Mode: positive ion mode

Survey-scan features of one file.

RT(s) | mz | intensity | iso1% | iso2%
773 | 529.237 | 1.4e1 | - | -
774 | 363.304 | 3.4e1 | - | -
774 | 565.187 | 3.8e1 | - | -
774 | 143.953 | 3.8e1 | - | -
775 | 565.195 | 3.6e1 | - | -
775 | 430.307 | 3.2e1 | - | -
775 | 469.105 | 1.4e1 | - | -
776 | 473.334 | 5.3e1 | - | -
776 | 451.361 | 1.4e1 | - | -
776 | 241.881 | 2.5e1 | - | -
776 | 563.194 | 2.2e1 | - | -
776 | 313.908 | 1.4e1 | - | -
777 | 142.985 | 1.7e1 | - | -
777 | 184.979 | 4.4e1 | - | -
777 | 141.954 | 3.2e1 | - | -
777 | 145.946 | 1.5e1 | - | -
778 | 363.300 | 3.5e1 | - | -
778 | 157.079 | 2.1e1 | - | -
779 | 165.986 | 1.6e1 | - | -
779 | 158.961 | 3.6e1 | - | -
781 | 228.227 | 1.5e1 | - | -
781 | 341.256 | 7.3e1 | - | -
781 | 896.488 | 2.2e1 | - | -
781 | 890.528 | 1.4e1 | - | -
782 | 873.500 | 3.2e1 | - | -
782 | 363.308 | 2.1e1 | - | -
782 | 659.344 | 1.7e1 | - | -
783 | 341.261 | 6.6e1 | - | -
783 | 711.451 | 2.0e1 | - | -
783 | 101.070 | 1.9e1 | - | -
783 | 141.952 | 3.3e1 | - | -
784 | 140.991 | 3.8e1 | - | -
784 | 139.984 | 8.1e1 | - | -
785 | 243.876 | 2.9e1 | - | -
785 | 158.961 | 2.9e1 | - | -
785 | 157.076 | 1.9e1 | - | -
785 | 588.344 | 1.7e1 | - | -
786 | 128.947 | 1.5e1 | - | -
786 | 141.978 | 3.4e1 | - | -
786 | 113.961 | 2.2e1 | - | -
787 | 141.957 | 4.4e1 | - | -
787 | 531.382 | 4.7e1 | 50 | -
787 | 575.398 | 2.9e1 | - | -
787 | 465.704 | 1.5e1 | - | -
788 | 526.409 | 1.7e1 | - | -
788 | 143.956 | 5.3e1 | - | -
789 | 335.256 | 1.7e1 | - | -
790 | 186.967 | 2.7e1 | - | -
791 | 154.965 | 2.3e1 | - | -
791 | 182.957 | 3.3e1 | - | -
792 | 338.269 | 8.3e1 | - | -
792 | 182.960 | 4.1e1 | - | -
792 | 100.008 | 1.9e1 | - | -
792 | 245.219 | 1.8e1 | - | -
792 | 117.952 | 1.4e1 | - | -
793 | 491.158 | 8.2e1 | - | -
793 | 263.231 | 5.3e1 | 17 | -
794 | 418.238 | 4.5e1 | - | -
794 | 869.457 | 3.9e1 | - | -
794 | 489.162 | 2.8e1 | - | -
794 | 493.162 | 2.8e1 | - | -
794 | 591.084 | 2.3e1 | - | -
794 | 165.982 | 2.1e1 | - | -
794 | 891.438 | 1.5e1 | - | -
794 | 463.293 | 1.6e1 | - | -
794 | 479.207 | 1.6e1 | - | -
795 | 436.247 | 2.4e1 | - | -
795 | 531.370 | 4.1e1 | - | -
795 | 117.957 | 1.7e1 | - | -
796 | 492.156 | 2.2e1 | - | -
796 | 490.160 | 1.6e1 | - | -
796 | 570.448 | 1.6e1 | - | -
797 | 154.964 | 2.3e1 | - | -
797 | 100.007 | 1.4e1 | - | -
798 | 263.227 | 3.9e1 | - | -
798 | 142.982 | 2.0e1 | - | -
798 | 158.962 | 3.4e1 | - | -
798 | 157.081 | 2.2e1 | - | -
799 | 140.989 | 3.7e1 | - | -
799 | 526.420 | 2.6e1 | - | -
799 | 145.953 | 2.3e1 | - | -
799 | 165.982 | 2.3e1 | - | -
800 | 184.979 | 5.3e1 | - | -
800 | 141.955 | 3.4e1 | - | -
800 | 100.010 | 1.4e1 | - | -
800 | 140.993 | 3.5e1 | - | -
800 | 101.066 | 2.0e1 | - | -
801 | 141.980 | 4.2e1 | - | -
801 | 110.012 | 2.3e1 | - | -
801 | 182.961 | 4.3e1 | - | -
801 | 157.079 | 2.3e1 | - | -
802 | 112.513 | 2.8e1 | - | -
802 | 158.957 | 2.7e1 | - | -
803 | 143.956 | 5.1e1 | - | -
803 | 243.884 | 3.1e1 | - | -
804 | 241.878 | 2.0e1 | - | -
804 | 458.225 | 1.6e1 | - | -
805 | 509.274 | 2.7e1 | - | -
805 | 158.960 | 2.6e1 | - | -
805 | 137.963 | 1.4e1 | - | -
806 | 336.321 | 3.1e1 | - | -
806 | 488.350 | 1.4e1 | - | -
807 | 140.992 | 2.4e1 | - | -
807 | 154.965 | 2.3e1 | - | -
807 | 491.268 | 4.7e1 | - | -
807 | 579.184 | 2.5e1 | - | -
808 | 473.250 | 3.8e1 | - | -
808 | 291.604 | 3.5e1 | - | -
808 | 1043.427 | 1.7e1 | - | -
809 | 917.497 | 4.2e1 | 51 | -
809 | 531.253 | 3.1e1 | - | -
809 | 1009.466 | 1.9e1 | - | -
809 | 271.089 | 4.8e1 | - | -
809 | 507.242 | 4.1e1 | - | -
809 | 100.010 | 2.2e1 | - | -
809 | 780.784 | 1.5e1 | 107 | -
809 | 582.197 | 1.4e1 | - | -
810 | 1022.431 | 5.2e1 | 85 | -
810 | 947.506 | 4.2e1 | - | -
810 | 511.706 | 3.6e1 | - | -
810 | 291.101 | 2.6e1 | - | -
810 | 1505.674 | 1.5e1 | - | -
810 | 491.262 | 5.6e1 | - | -
810 | 527.220 | 4.6e1 | - | -
810 | 509.260 | 3.9e1 | - | -
810 | 512.214 | 3.8e1 | - | -
810 | 991.537 | 2.4e1 | - | -
810 | 687.098 | 1.5e1 | - | -
811 | 537.175 | 7.5e1 | 56 | -
811 | 300.973 | 4.6e1 | - | -
811 | 443.324 | 4.3e1 | - | -
811 | 467.263 | 3.6e1 | - | -
811 | 1018.436 | 2.0e1 | - | -
811 | 540.173 | 6.9e1 | - | -
811 | 1023.416 | 4.4e1 | 60 | -
811 | 1019.426 | 3.6e1 | - | -
811 | 543.169 | 2.5e1 | - | -
811 | 1013.499 | 1.8e1 | - | -
812 | 290.601 | 7.0e1 | - | -
812 | 511.216 | 6.7e1 | - | -
812 | 711.188 | 6.3e1 | - | -
812 | 988.505 | 6.2e1 | - | -
812 | 1021.429 | 7.1e1 | - | -
812 | 291.600 | 3.4e1 | - | -
812 | 537.669 | 2.0e1 | - | -
813 | 467.254 | 3.0e1 | - | -
813 | 1043.416 | 1.8e1 | - | -
813 | 435.248 | 1.6e1 | - | -
813 | 443.317 | 4.3e1 | - | -
813 | 336.316 | 2.4e1 | - | -
813 | 223.983 | 2.1e1 | - | -
814 | 685.103 | 2.0e1 | - | -
815 | 536.163 | 3.6e1 | - | -
815 | 113.962 | 2.2e1 | - | -
815 | 531.250 | 2.1e1 | - | -
815 | 142.986 | 1.4e1 | - | -
815 | 713.175 | 1.7e1 | - | -
816 | 457.228 | 3.6e1 | - | -
816 | 145.953 | 2.2e1 | - | -
816 | 140.990 | 3.1e1 | - | -
817 | 487.347 | 2.5e1 | - | -
818 | 165.983 | 2.1e1 | - | -
819 | 338.260 | 1.9e1 | - | -
820 | 100.012 | 2.1e1 | - | -
820 | 243.882 | 3.3e1 | - | -
820 | 491.165 | 3.2e1 | - | -
820 | 186.972 | 3.0e1 | - | -
821 | 184.985 | 5.4e1 | - | -
821 | 263.232 | 3.8e1 | - | -
821 | 417.228 | 6.2e1 | 29 | -
821 | 182.958 | 4.1e1 | - | -
821 | 399.300 | 3.4e1 | - | -
822 | 338.264 | 1.8e1 | - | -
822 | 154.959 | 1.6e1 | - | -
823 | 139.985 | 8.2e1 | - | -
823 | 112.513 | 3.5e1 | - | -
823 | 101.068 | 2.2e1 | - | -
823 | 110.014 | 2.1e1 | - | -
823 | 457.219 | 4.3e1 | - | -
823 | 277.210 | 3.7e1 | - | -
823 | 115.965 | 3.1e1 | - | -
823 | 256.903 | 1.4e1 | - | -
824 | 113.959 | 2.1e1 | - | -
824 | 337.276 | 6.4e1 | - | -
825 | 140.992 | 3.9e1 | - | -
825 | 376.303 | 3.2e1 | - | -
825 | 101.504 | 1.4e1 | - | -
826 | 336.316 | 6.2e1 | - | -
826 | 158.958 | 2.2e1 | - | -
826 | 607.240 | 2.0e1 | - | -
826 | 377.317 | 1.6e1 | - | -
826 | 157.078 | 2.4e1 | - | -
827 | 141.953 | 3.5e1 | - | -
827 | 452.412 | 1.6e1 | - | -
828 | 245.874 | 2.3e1 | - | -
829 | 186.977 | 3.5e1 | - | -
829 | 141.978 | 4.4e1 | - | -
829 | 512.442 | 2.1e1 | - | -
830 | 473.332 | 4.2e1 | - | -
830 | 223.984 | 2.8e1 | - | -
